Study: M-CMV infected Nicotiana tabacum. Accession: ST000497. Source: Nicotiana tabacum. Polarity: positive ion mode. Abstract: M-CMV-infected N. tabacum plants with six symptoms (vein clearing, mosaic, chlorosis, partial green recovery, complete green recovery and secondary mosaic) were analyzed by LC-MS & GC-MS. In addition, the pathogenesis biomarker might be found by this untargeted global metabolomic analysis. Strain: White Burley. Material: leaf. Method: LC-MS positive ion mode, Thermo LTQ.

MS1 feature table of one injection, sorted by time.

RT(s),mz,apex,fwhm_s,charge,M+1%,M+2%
162,447.4,1.2e4,2,-,-,-
162,725.3,1.2e4,5,1,38,-
162,232.1,1.0e4,5,-,-,-
162,350.4,9.4e3,3,-,-,-
163,156.1,3.7e4,2,-,-,-
163,295.2,1.6e4,4,-,-,-
163,157.1,1.4e4,5,-,-,-
163,448.2,1.2e4,3,-,-,-
163,219.2,1.1e4,4,-,-,-
163,322.3,9.9e3,2,-,-,-
163,158.1,2.2e4,3,-,-,-
163,301.3,2.1e4,5,-,-,-
163,129.1,1.6e4,5,-,-,-
163,838.6,1.2e4,1,-,-,-
164,465.3,1.7e4,2,-,-,-
164,378.4,1.9e4,2,-,-,-
164,460.3,1.6e4,2,-,-,-
164,126.1,9.2e3,5,-,-,-
164,377.4,3.7e4,2,-,-,-
164,640.7,2.2e4,6,-,-,-
164,161.1,1.9e4,5,-,-,-
164,457.4,1.8e4,2,-,-,-
164,213.1,1.2e4,6,-,-,-
164,452.2,1.1e4,2,-,-,-
164,358.2,1.1e4,2,-,-,-
164,189.1,1.1e4,4,-,-,-
165,321.0,3.4e4,3,-,-,-
165,427.6,2.3e4,4,-,-,-
165,440.2,2.2e4,2,-,-,-
165,357.3,2.0e4,2,-,-,-
165,641.3,1.5e4,4,-,-,-
165,721.5,1.3e4,2,1,41,-
165,445.5,2.6e4,2,-,-,-
165,468.2,2.3e4,2,-,-,-
165,490.4,1.9e4,2,1,39,28
165,260.1,1.4e4,3,-,-,-
165,233.1,1.2e4,9,-,-,-
165,415.5,1.0e4,5,-,-,-
165,489.4,9.9e3,3,-,-,-
166,441.3,1.9e4,2,1,37,-
166,433.5,1.6e4,2,-,-,-
166,285.1,1.5e4,3,-,-,-
166,385.5,1.3e4,1,-,-,-
166,230.2,1.1e4,3,-,-,-
166,488.1,9.6e3,3,-,-,-
166,851.7,5.6e4,2,-,-,-
166,231.4,5.2e4,2,-,-,-
166,479.3,3.3e4,3,-,-,-
166,853.9,2.8e4,2,-,-,-
166,589.8,2.4e4,2,-,-,-
166,386.2,2.4e4,2,-,-,-
166,481.1,2.3e4,2,-,-,-
166,154.2,2.2e4,2,-,-,-
166,657.6,2.2e4,3,-,-,-
166,653.1,2.0e4,2,-,-,-
166,590.9,1.8e4,2,-,-,-
166,190.2,1.8e4,6,-,-,-
166,437.4,1.5e4,2,-,-,-
166,477.1,1.5e4,4,-,-,-
166,504.1,1.4e4,3,-,-,-
166,244.1,1.4e4,5,-,-,-
166,652.2,1.3e4,2,-,-,-
166,381.5,1.3e4,4,-,-,-
166,639.2,1.2e4,3,-,-,-
166,422.2,1.2e4,2,-,-,-
166,508.6,1.0e4,3,-,-,-
166,645.9,1.0e4,2,-,-,-
166,373.2,1.0e4,5,-,-,-
166,508.0,5.5e4,2,-,-,-
166,272.4,5.2e4,3,-,-,-
166,583.0,4.5e4,3,1,27,30
166,849.8,3.8e4,2,1,47,-
166,480.0,3.6e4,2,-,-,-
166,498.0,2.2e4,2,-,-,-
166,303.5,2.1e4,7,-,-,-
166,339.3,1.9e4,2,-,-,-
166,327.4,1.7e4,2,-,-,-
166,510.2,1.7e4,2,1,42,-
166,380.3,1.4e4,2,-,-,-
166,486.2,1.4e4,3,-,-,-
166,387.1,1.3e4,5,-,-,-
166,384.2,1.3e4,3,-,-,-
166,335.2,1.1e4,3,-,-,-
166,434.6,1.1e4,3,-,-,-
166,561.4,1.1e4,2,-,-,-
166,594.1,9.8e3,3,-,-,-
166,562.3,9.4e3,3,-,-,-
167,351.0,2.2e4,2,-,-,-
167,284.2,1.9e4,4,-,-,-
167,231.1,1.9e4,4,-,-,-
167,362.3,1.5e4,4,-,-,-
167,361.5,1.4e4,1,-,-,-
167,651.2,1.2e4,3,-,-,-
167,500.8,1.1e4,3,-,-,-
167,636.2,9.9e3,3,1,42,-
167,596.3,9.1e3,4,-,-,-
167,419.4,3.6e4,2,1,35,-
167,326.2,1.4e4,5,-,-,-
167,438.3,9.4e3,5,-,-,-
167,464.2,9.1e3,4,-,-,-
168,194.1,4.1e4,3,-,-,-
168,287.1,3.5e4,3,-,-,-
168,301.3,2.9e4,12,-,-,-
168,281.3,2.0e4,3,-,-,-
168,309.3,1.7e4,4,-,-,-
168,440.2,1.4e4,3,-,-,-
168,578.5,1.3e4,3,-,-,-
168,426.4,1.0e4,2,-,-,-
168,236.2,3.1e4,4,-,-,-
168,282.1,3.1e4,2,-,-,-
168,374.3,2.4e4,3,-,-,-
168,429.5,1.7e4,3,-,-,-
168,148.1,1.5e4,13,-,-,-
168,867.0,1.3e4,2,-,-,-
168,617.5,1.2e4,2,-,-,-
168,496.5,9.9e3,2,-,-,-
169,437.4,2.5e4,3,-,-,-
169,245.3,1.9e4,3,-,-,-
169,291.1,1.3e4,4,-,-,-
169,570.1,1.2e4,3,-,-,-
169,358.2,3.4e4,3,-,-,-
169,174.1,2.1e4,4,-,-,-
169,353.1,1.8e4,2,-,-,-
169,423.4,1.6e4,3,-,-,-
169,521.9,1.1e4,3,-,-,-
169,424.2,1.0e4,3,-,-,-
169,400.4,9.5e3,6,-,-,-
169,411.3,4.5e4,2,1,23,-
169,405.6,1.9e4,4,-,-,-
169,175.1,1.8e4,2,-,-,-
169,432.2,1.4e4,4,-,-,-
170,167.1,2.6e4,11,-,-,-
170,375.3,2.4e4,2,-,-,-
170,271.1,2.2e4,3,-,-,-
170,392.1,2.0e4,1,-,-,-
170,578.9,1.6e4,4,-,-,-
170,311.4,1.4e4,4,-,-,-
170,307.2,9.3e3,4,-,-,-
170,340.4,4.8e4,2,-,-,-
170,317.3,3.2e4,2,-,-,-
170,339.4,2.6e4,2,-,-,-
170,398.2,2.5e4,2,-,-,-
170,341.4,1.9e4,2,1,36,-
170,318.2,1.6e4,2,-,-,-
170,403.3,1.3e4,2,-,-,-
170,265.4,9.7e3,3,-,-,-
170,324.8,9.7e3,4,-,-,-
171,302.3,1.9e4,6,-,-,-
171,252.2,4.4e4,2,-,-,-
171,253.2,1.4e4,2,-,-,-
171,251.4,1.4e4,2,-,-,-
172,425.3,4.3e4,2,1,22,-
172,392.1,2.5e4,7,-,-,-
172,219.2,1.5e4,3,-,-,-
172,390.5,1.4e4,5,-,-,-
172,469.4,1.0e4,2,-,-,-
172,416.3,3.1e4,2,1,34,13
172,256.3,2.3e4,3,-,-,-
172,782.5,1.2e4,5,-,-,-
172,337.2,1.1e4,7,-,-,-
172,367.3,9.9e3,2,-,-,-
172,362.2,9.4e3,4,-,-,-
172,260.1,9.1e3,3,-,-,-
173,562.8,2.0e4,1,-,-,-
173,121.1,9.1e3,11,-,-,-
173,356.2,1.3e4,2,-,-,-
173,600.5,1.1e4,7,1,38,-
173,373.3,1.8e4,3,-,-,-
173,178.2,1.7e4,3,-,-,-
173,286.2,1.7e4,2,-,-,-
173,441.4,1.0e4,5,-,-,-
173,324.2,9.4e3,4,-,-,-
174,222.2,5.6e4,2,-,-,-
174,368.2,9.2e3,3,-,-,-
174,705.4,5.4e4,2,1,32,-
174,317.3,4.0e4,2,-,-,-
174,218.1,2.4e4,7,-,-,-
174,326.1,2.2e4,2,-,-,-
174,699.6,2.1e4,3,-,-,-
174,227.2,1.7e4,3,-,-,-
174,462.6,1.2e4,4,-,-,-
174,331.2,1.1e4,3,-,-,-
174,446.4,1.1e4,5,-,-,-
174,578.4,1.0e4,8,-,-,-
174,380.2,9.9e3,4,-,-,-
174,249.1,9.4e3,10,-,-,-
175,506.0,2.8e4,2,-,-,-
175,270.3,1.9e4,8,-,-,-
175,226.2,1.3e4,4,-,-,-
175,440.3,2.1e4,2,-,-,-
175,276.2,1.2e4,2,-,-,-
176,240.2,1.3e4,3,-,-,-
176,423.2,3.1e4,3,1,30,-
176,215.2,1.7e4,4,-,-,-
176,107.0,9.7e3,11,-,-,-
177,445.3,4.1e4,2,-,-,-
177,296.0,1.5e4,3,-,-,-
177,404.2,2.7e4,2,-,-,-
177,212.2,1.7e4,3,-,-,-
177,360.1,3.8e4,2,1,33,-
177,506.1,2.1e4,2,-,-,-
177,354.2,1.1e4,2,-,-,-
177,758.5,1.0e4,2,-,-,-
178,399.3,4.8e4,2,1,43,-
178,124.1,4.5e4,25,-,-,-
178,214.2,4.3e4,2,-,-,-
178,216.2,2.1e4,4,-,-,-
178,275.3,1.7e4,3,-,-,-
178,277.1,1.3e4,3,-,-,-
178,461.2,1.1e4,2,-,-,-
178,751.0,1.1e4,3,-,-,-
178,495.1,9.8e3,5,-,-,-
178,797.4,9.5e3,2,-,-,-
178,329.2,9.3e3,10,-,-,-
179,521.9,4.7e4,2,-,-,-
179,523.7,4.6e4,2,1,46,-
179,486.3,4.3e4,3,-,-,-
179,627.0,3.2e4,3,1,40,-
179,522.9,2.9e4,2,-,-,-
179,317.2,2.8e4,3,-,-,-
179,82.9,2.4e4,15,-,-,-
179,629.1,2.4e4,2,1,38,12
179,359.3,1.5e4,5,-,-,-
179,792.0,1.4e4,3,1,44,-
179,790.0,1.4e4,2,-,-,-
179,587.9,1.3e4,2,1,60,-
179,330.1,1.3e4,5,-,-,-
179,283.2,1.2e4,3,-,-,-
179,784.9,1.2e4,3,1,78,-
179,783.1,1.1e4,4,1,37,-
179,540.1,1.1e4,2,-,-,-
179,357.3,1.0e4,3,-,-,-
179,752.3,9.2e3,2,-,-,-
179,319.0,2.3e4,3,-,-,-
179,82.5,2.0e4,2,-,-,-
179,343.3,1.4e4,2,-,-,-
179,426.3,1.3e4,4,-,-,-
179,590.0,1.3e4,2,-,-,-
179,328.0,1.2e4,2,-,-,-
179,381.4,1.1e4,2,-,-,-
179,521.3,1.1e4,2,-,-,-
179,531.9,1.1e4,2,-,-,-
179,316.2,1.1e4,6,-,-,-
179,597.2,2.5e4,2,-,-,-
179,315.2,2.4e4,2,-,-,-
179,595.1,2.1e4,2,1,51,-
179,511.7,1.1e4,2,-,-,-
179,633.7,9.6e3,3,-,-,-
179,414.3,9.3e3,2,-,-,-
180,105.9,5.4e4,48,-,-,-
180,725.1,2.7e4,2,1,39,-
180,232.1,1.7e4,4,-,-,-
180,238.2,1.4e4,2,-,-,-
180,92.1,1.4e4,25,-,-,-
180,757.1,1.3e4,4,-,-,-
180,253.3,1.1e4,2,-,-,-
180,325.3,1.1e4,2,-,-,-
180,504.0,9.7e3,4,-,-,-
180,493.7,9.7e3,2,-,-,-
180,505.0,9.4e3,6,-,-,-
180,512.5,9.1e3,5,-,-,-
180,84.0,4.4e4,50,-,-,-
180,346.1,3.2e4,2,-,-,-
180,389.3,2.4e4,1,-,-,-
180,351.3,1.6e4,1,-,-,-
180,390.4,1.5e4,3,-,-,-
180,162.2,1.4e4,5,-,-,-
180,157.1,1.4e4,26,-,-,-
180,189.1,1.3e4,14,-,-,-
180,80.2,1.0e4,6,-,-,-
181,387.1,4.6e4,2,1,36,-
181,166.1,3.1e4,3,-,-,-
181,188.1,2.8e4,3,-,-,-
181,95.1,2.6e4,2,-,-,-
181,263.1,1.6e4,3,-,-,-
181,462.8,1.1e4,4,-,-,-
181,409.3,4.3e4,2,1,26,-
181,207.2,1.5e4,6,-,-,-
181,464.3,1.5e4,2,-,-,-
181,386.4,9.8e3,4,-,-,-
182,220.1,1.6e4,4,-,-,-
182,537.1,9.8e3,5,-,-,-
182,312.2,9.8e3,3,-,-,-
182,219.1,5.2e4,2,-,-,-
182,519.2,5.1e4,2,1,28,15
182,142.1,3.5e4,2,-,-,-
182,415.0,2.3e4,3,-,-,-
182,414.0,2.3e4,2,-,-,-
182,213.0,2.0e4,4,-,-,-
182,559.4,2.0e4,3,1,35,-
182,214.1,1.5e4,3,-,-,-
182,314.2,1.2e4,6,-,-,-
182,437.4,9.1e3,3,-,-,-
182,454.3,3.4e4,2,1,36,13
182,307.3,1.4e4,2,-,-,-
182,509.4,1.3e4,2,-,-,-
182,313.8,1.2e4,4,-,-,-
182,505.4,1.1e4,2,1,37,-
182,308.4,1.1e4,4,-,-,-
182,326.3,9.6e3,2,-,-,-
183,209.3,3.7e4,3,-,-,-
183,496.4,2.7e4,1,1,51,29
183,252.3,2.3e4,2,-,-,-
183,227.1,1.1e4,9,-,-,-
183,131.1,1.3e4,35,-,-,-
183,289.5,1.3e4,3,-,-,-
183,225.1,1.3e4,6,-,-,-
183,799.4,1.2e4,3,-,-,-
183,260.2,1.0e4,4,-,-,-
184,736.2,2.7e4,3,-,-,-
184,182.1,4.6e4,3,-,-,-
184,668.8,1.7e4,3,-,-,-
184,462.3,1.1e4,4,-,-,-
185,256.2,4.6e4,2,-,-,-
185,138.0,3.0e4,2,-,-,-
185,768.1,1.1e4,2,-,-,-
185,370.1,5.6e4,2,-,-,-
185,162.1,3.1e4,2,-,-,-
185,145.1,1.9e4,14,-,-,-
185,375.3,1.3e4,3,-,-,-
186,540.4,1.1e4,4,1,27,-
186,296.0,9.8e3,4,-,-,-
186,352.2,1.2e4,4,-,-,-
186,282.3,1.1e4,3,-,-,-
186,442.4,1.1e4,3,-,-,-
186,289.2,9.6e3,7,-,-,-
187,315.4,1.0e4,2,-,-,-
187,218.1,3.8e4,2,-,-,-
187,437.3,2.0e4,2,-,-,-
187,223.2,1.6e4,4,-,-,-
187,339.3,1.0e4,6,-,-,-
187,266.2,4.3e4,2,-,-,-
187,271.2,1.4e4,3,-,-,-
188,346.3,2.5e4,2,-,-,-
188,418.2,2.2e4,2,1,29,-
188,347.3,1.8e4,3,-,-,-
189,536.3,2.3e4,3,-,-,-
190,559.4,3.8e4,2,1,39,10
190,257.3,1.8e4,3,-,-,-
190,519.2,1.4e4,3,-,-,-
190,340.3,1.3e4,2,-,-,-
190,260.1,1.2e4,2,-,-,-
190,390.2,1.1e4,3,-,-,-
190,345.3,9.2e3,4,-,-,-
190,431.6,1.9e4,3,-,-,-
190,356.2,1.5e4,3,-,-,-
190,332.2,9.6e3,3,-,-,-
191,286.5,2.0e4,2,-,-,-
191,371.3,1.9e4,3,-,-,-
191,366.3,9.9e3,2,-,-,-
191,400.3,5.5e4,3,-,-,-
191,405.3,2.0e4,2,-,-,-
191,193.1,4.3e4,2,-,-,-
191,554.1,4.1e4,2,1,28,15
191,299.3,1.6e4,2,-,-,-
191,233.2,1.1e4,13,-,-,-
191,685.4,9.2e3,2,-,-,-
192,272.2,1.7e4,2,-,-,-
192,379.3,1.0e4,2,-,-,-
192,323.2,9.3e3,4,-,-,-
192,688.3,4.9e4,2,1,36,21
192,432.2,1.6e4,2,-,-,-
193,630.8,3.0e4,3,1,29,-
193,538.2,3.0e4,2,-,-,-
193,348.2,2.5e4,2,-,-,-
193,517.1,2.1e4,3,-,-,-
193,290.1,1.5e4,2,-,-,-
193,516.5,1.4e4,4,-,-,-
193,349.3,1.1e4,2,-,-,-
193,276.1,1.0e4,2,-,-,-
193,139.2,5.5e4,2,-,-,-
193,704.4,5.4e4,2,1,37,10
193,171.2,2.9e4,13,-,-,-
193,255.2,2.0e4,2,-,-,-
193,539.8,1.7e4,3,-,-,-
193,945.8,1.5e4,2,-,-,-
194,400.2,1.8e4,5,-,-,-
194,450.1,1.7e4,4,-,-,-
194,262.3,1.7e4,3,-,-,-
194,855.3,1.5e4,2,-,-,-
194,298.1,1.3e4,3,-,-,-
194,889.4,9.6e3,2,-,-,-
194,700.1,2.3e4,2,1,36,-
194,346.2,1.5e4,5,-,-,-
194,397.3,1.1e4,3,-,-,-
195,295.3,2.8e4,2,-,-,-
195,296.2,2.2e4,2,-,-,-
195,214.1,2.0e4,2,-,-,-
195,297.2,1.1e4,3,-,-,-
195,369.0,9.8e3,3,-,-,-
196,434.2,1.5e4,4,-,-,-
196,439.3,1.1e4,3,-,-,-
196,293.2,1.1e4,6,-,-,-
196,95.3,5.2e4,4,-,-,-
196,423.2,3.7e4,3,1,30,-
196,231.2,2.6e4,2,-,-,-
196,497.4,1.9e4,2,1,24,-
196,443.4,1.3e4,2,-,-,-
196,493.3,1.2e4,2,-,-,-
196,370.3,1.0e4,9,-,-,-
